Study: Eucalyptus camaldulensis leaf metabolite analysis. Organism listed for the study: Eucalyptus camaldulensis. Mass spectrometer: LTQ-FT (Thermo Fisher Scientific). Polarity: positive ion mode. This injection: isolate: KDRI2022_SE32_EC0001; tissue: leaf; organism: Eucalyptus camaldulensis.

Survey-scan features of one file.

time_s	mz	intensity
2032	610.211	1.7e4
2032	453.159	1.7e4
2032	583.141	1.4e4
2034	380.032	5.6e4
2034	523.218	5.1e4
2034	376.029	4.2e4
2034	431.192	3.2e4
2034	588.229	2.9e4
2034	545.200	2.2e4
2034	502.229	2.0e4
2034	271.189	2.0e4
2034	448.204	1.7e4
2034	843.455	1.5e4
2034	553.262	1.4e4
2034	497.200	1.4e4
2036	659.304	4.5e4
2036	385.176	3.2e4
2036	385.182	2.6e4
2036	475.218	2.1e4
2036	491.249	2.0e4
2036	311.995	1.6e4
2039	547.237	1.8e4
2039	660.214	1.3e4
2040	521.202	6.7e4
2040	543.184	2.5e4
2040	513.231	1.9e4
2040	508.276	1.8e4
2040	665.169	1.5e4
2040	490.228	1.5e4
2040	495.167	1.3e4
2042	495.184	6.3e4
2042	236.185	1.2e4
2042	477.231	1.2e4
2043	309.999	2.3e4
2043	485.063	1.9e4
2045	463.082	5.5e4
2045	449.108	5.4e4
2045	947.151	3.7e4
2045	485.053	2.4e4
2045	231.540	1.2e4
2046	463.073	6.5e4
2046	471.090	3.5e4
2046	231.544	1.6e4
2046	287.055	1.1e4
2048	453.173	5.9e4
2048	431.191	3.3e4
2048	271.188	2.0e4
2048	501.270	1.4e4
2048	540.947	1.3e4
2048	441.210	1.2e4
2049	380.032	5.2e4
2049	585.216	4.6e4
2049	379.039	3.0e4
2049	311.995	1.7e4
2051	563.234	6.4e4
2051	506.224	4.6e4
2051	475.122	3.1e4
2051	453.140	1.9e4
2052	511.161	2.5e4
2052	433.205	1.1e4
2054	470.166	3.7e4
2054	489.197	1.8e4
2055	516.208	2.8e4
2055	610.275	1.3e4
2056	329.160	1.1e4
2058	481.168	4.8e4
2058	380.032	4.7e4
2058	521.163	2.8e4
2058	579.242	2.4e4
2058	547.236	2.2e4
2058	454.171	2.1e4
2058	459.126	2.1e4
2058	496.276	1.7e4
2058	501.231	1.6e4
2058	574.287	1.5e4
2058	540.612	1.2e4
2058	311.149	1.1e4
2060	659.182	6.5e4
2060	681.165	5.9e4
2060	676.209	3.9e4
2060	534.328	2.5e4
2060	652.224	1.7e4
2060	476.213	1.7e4
2060	557.260	1.6e4
2060	681.133	1.4e4
2060	481.207	1.4e4
2060	533.296	1.3e4
2060	459.186	1.3e4
2060	516.245	1.2e4
2060	499.291	1.1e4
2060	521.199	1.1e4
2062	587.268	1.2e4
2065	413.142	4.7e4
2065	539.283	2.1e4
2065	517.301	1.1e4
2067	436.290	3.0e4
2067	534.197	1.3e4
2067	490.265	1.2e4
2068	465.103	2.1e4
2068	533.200	1.6e4
2068	549.252	1.6e4
2068	473.239	1.4e4
2068	236.184	1.2e4
2069	441.246	5.6e4
2069	436.291	5.4e4
2069	597.180	5.0e4
2069	413.133	3.2e4
2069	1171.371	2.5e4
2069	575.198	2.4e4
2069	1166.416	2.1e4
2069	495.220	1.7e4
2069	592.200	1.6e4
2069	575.211	1.5e4
2069	1015.438	1.3e4
2069	557.187	1.3e4
2071	308.001	5.2e4
2071	441.233	1.3e4
2071	441.241	1.1e4
2073	380.032	6.4e4
2073	473.199	3.1e4
2073	554.260	2.7e4
2073	559.216	2.7e4
2073	491.189	2.2e4
2073	507.223	2.1e4
2073	311.149	1.7e4
2073	311.995	1.7e4
2073	491.336	1.1e4
2073	627.230	1.1e4
2074	235.177	5.7e4
2074	486.234	2.8e4
2074	625.226	2.0e4
2074	549.231	1.6e4
2074	544.276	1.5e4
2075	474.205	3.9e4
2075	247.587	1.6e4
2077	557.155	2.0e4
2077	551.304	1.7e4
2077	827.262	1.4e4
2077	236.598	1.3e4
2079	490.212	6.5e4
2079	1082.465	5.6e4
2079	1022.446	5.4e4
2079	549.161	4.0e4
2079	668.219	3.9e4
2079	967.318	3.4e4
2079	247.587	2.9e4
2079	266.607	2.8e4
2079	961.132	2.7e4
2079	552.197	2.7e4
2079	247.592	2.6e4
2079	481.171	2.5e4
2079	1081.477	2.1e4
2079	311.142	1.7e4
2079	673.175	1.7e4
2079	247.594	1.4e4
2079	293.138	1.4e4
2080	266.612	4.0e4
2080	967.358	3.2e4
2080	277.603	2.8e4
2080	239.124	2.8e4
2080	550.230	2.7e4
2080	1141.498	2.6e4
2080	490.220	2.4e4
2080	266.614	2.2e4
2080	236.597	2.0e4
2080	239.126	1.9e4
2080	617.176	1.9e4
2080	306.602	1.9e4
2080	519.184	1.6e4
2080	236.601	1.5e4
2080	550.242	1.4e4
2080	249.206	1.2e4
2080	247.591	1.2e4
2082	612.209	1.5e4
2084	564.302	2.7e4
2084	521.202	1.7e4
2084	539.623	1.3e4
2084	500.307	1.2e4
2086	531.281	2.5e4
2086	441.210	1.8e4
2086	665.283	1.6e4
2086	525.364	1.6e4
2086	553.262	1.6e4
2087	627.242	3.1e4
2087	480.244	2.7e4
2087	441.174	2.5e4
2087	1014.471	1.9e4
2087	502.229	1.5e4
2089	399.227	5.6e4
2089	379.039	2.9e4
2089	555.278	2.8e4
2089	525.234	2.1e4
2089	607.237	2.1e4
2089	602.281	1.8e4
2089	386.135	1.5e4
2089	469.205	1.2e4
2090	425.178	2.1e4
2090	534.328	1.3e4
2091	509.202	2.5e4
2091	491.192	2.1e4
2091	464.250	1.7e4
2091	526.229	1.2e4
2093	425.179	5.7e4
2093	678.371	3.1e4
2093	463.088	2.9e4
2093	683.326	2.5e4
2093	661.344	2.1e4
2093	619.237	1.6e4
2093	311.149	1.1e4
2094	420.223	5.5e4
2094	477.231	3.3e4
2094	455.249	2.8e4
2094	551.249	2.0e4
2094	472.276	1.9e4
2094	503.249	1.4e4
2094	425.166	1.1e4
2096	309.998	4.1e4
2096	389.181	3.3e4
2096	718.329	2.8e4
2096	469.354	2.3e4
2096	311.995	1.9e4
2096	610.275	1.7e4
2096	548.250	1.5e4
2096	517.192	1.3e4
2096	355.139	1.3e4
2098	505.205	6.1e4
2098	616.297	5.5e4
2098	439.231	4.9e4
2098	570.253	4.7e4
2098	667.299	3.4e4
2098	483.207	2.4e4
2098	723.284	2.2e4
2098	329.160	2.1e4
2098	411.163	1.9e4
2098	557.260	1.6e4
2098	612.209	1.5e4
2098	249.206	1.3e4
2099	556.276	5.6e4
2099	811.304	5.3e4
2099	484.227	4.0e4
2099	833.286	3.7e4
2099	532.312	2.3e4
2099	483.217	1.8e4
2099	523.348	1.7e4
2099	649.222	1.6e4
2101	308.002	4.9e4
2101	515.286	2.9e4
2101	311.149	1.8e4
2101	537.267	1.6e4
2101	441.066	1.5e4
2101	311.995	1.3e4
2102	493.168	4.2e4
2102	533.233	2.3e4
2102	555.216	1.5e4
2104	495.167	4.9e4
2104	550.250	3.8e4
2104	514.265	3.6e4
2104	555.184	3.2e4
2104	266.612	2.6e4
2104	519.220	2.1e4
2104	998.441	1.8e4
2104	271.188	1.6e4
2104	277.603	1.5e4
2104	490.212	1.5e4
2104	474.205	1.4e4
2104	239.124	1.3e4
2106	533.216	4.9e4
2106	239.128	3.4e4
2106	518.224	2.7e4
2106	497.239	1.5e4
2106	555.244	1.5e4
2108	485.220	5.8e4
2108	1030.466	4.0e4
2108	456.244	3.9e4
2108	558.291	3.9e4
2108	461.200	3.1e4
2108	523.179	2.3e4
2108	613.213	2.0e4
2108	531.242	1.8e4
2108	480.265	1.6e4
2108	242.614	1.4e4
2108	359.750	1.2e4
2110	472.275	3.9e4
2110	485.243	3.8e4
2110	463.254	3.8e4
2110	556.239	1.9e4
2110	647.167	1.7e4
2110	625.203	1.7e4
2111	455.249	6.6e4
2111	477.231	5.9e4
2111	487.342	2.4e4
2111	459.186	1.4e4
2111	249.206	1.3e4
2112	969.400	4.8e4
2112	481.168	2.7e4
2112	419.191	1.7e4
2112	311.995	1.6e4
2112	824.333	1.5e4
2114	379.039	3.0e4
2114	473.239	2.8e4
2114	329.160	2.2e4
2114	502.211	1.9e4
2114	811.921	1.7e4
2114	996.424	1.6e4
2114	699.157	1.5e4
2114	557.294	1.4e4
2114	843.455	1.4e4
2114	513.213	1.1e4
2115	419.192	5.0e4
2115	627.230	3.0e4
2115	491.249	2.7e4
2115	545.330	2.2e4
2115	668.220	2.1e4
2115	436.205	1.2e4
2115	534.328	1.2e4
2115	436.225	1.2e4
2117	549.140	5.5e4
2117	811.304	4.5e4
2117	633.182	2.9e4
2117	441.160	2.4e4
2117	378.040	1.8e4
2117	673.175	1.7e4
2117	531.208	1.5e4
2117	942.414	1.5e4
2117	1028.451	1.3e4
2117	375.199	1.2e4
2117	466.250	1.2e4
2119	380.033	5.9e4
2119	667.299	4.2e4
2119	657.150	2.7e4
2119	823.342	2.6e4
2119	705.407	2.3e4
2119	471.205	2.1e4
2119	652.239	1.7e4
2119	493.168	1.4e4
2119	326.112	1.4e4
2119	491.212	1.3e4
2119	326.104	1.2e4
2121	502.229	6.0e4
2121	652.196	5.3e4
2121	398.616	4.5e4
2121	485.202	4.2e4
2121	635.171	4.0e4
2121	1243.472	3.1e4
2121	635.187	2.5e4
2121	543.314	2.3e4
2121	571.309	1.9e4
2121	1046.462	1.6e4
2121	657.169	1.6e4
2121	997.428	1.3e4
2123	1286.416	6.7e4
2123	507.184	5.8e4
2123	1291.371	4.9e4
2123	483.077	3.8e4
2123	308.002	3.3e4
2123	674.685	2.5e4
2123	653.208	2.2e4
2123	1269.389	1.7e4
2123	465.067	1.5e4
2123	1127.510	1.4e4
2123	469.205	1.3e4
2123	413.145	1.3e4
2123	464.249	1.3e4
2125	698.207	5.2e4
2125	617.187	3.7e4
2125	1100.458	3.2e4
2125	385.185	1.2e4
2125	561.192	1.1e4
2128	525.195	4.9e4
2128	484.254	3.8e4
2128	572.307	3.1e4
2128	1105.412	2.1e4
2131	537.267	2.7e4
2131	467.268	2.2e4
2131	236.184	1.7e4
2131	449.239	1.6e4
2131	472.224	1.2e4
2132	539.213	5.9e4
2132	532.312	4.0e4
2132	495.184	2.7e4
2132	517.301	2.3e4
2134	629.279	6.7e4
2134	405.177	6.2e4
2134	607.296	4.3e4
2134	516.190	3.0e4
2136	1019.338	5.9e4
2136	385.186	5.7e4
2136	481.155	4.1e4
2136	1014.382	2.2e4
2136	521.145	1.9e4
2136	654.212	1.9e4
2136	679.298	1.6e4
2136	481.180	1.1e4
2138	485.093	4.1e4
2138	659.195	4.1e4
2138	385.150	1.8e4
2138	498.275	1.7e4
2138	405.166	1.6e4
2138	307.994	1.6e4
2138	637.187	1.1e4
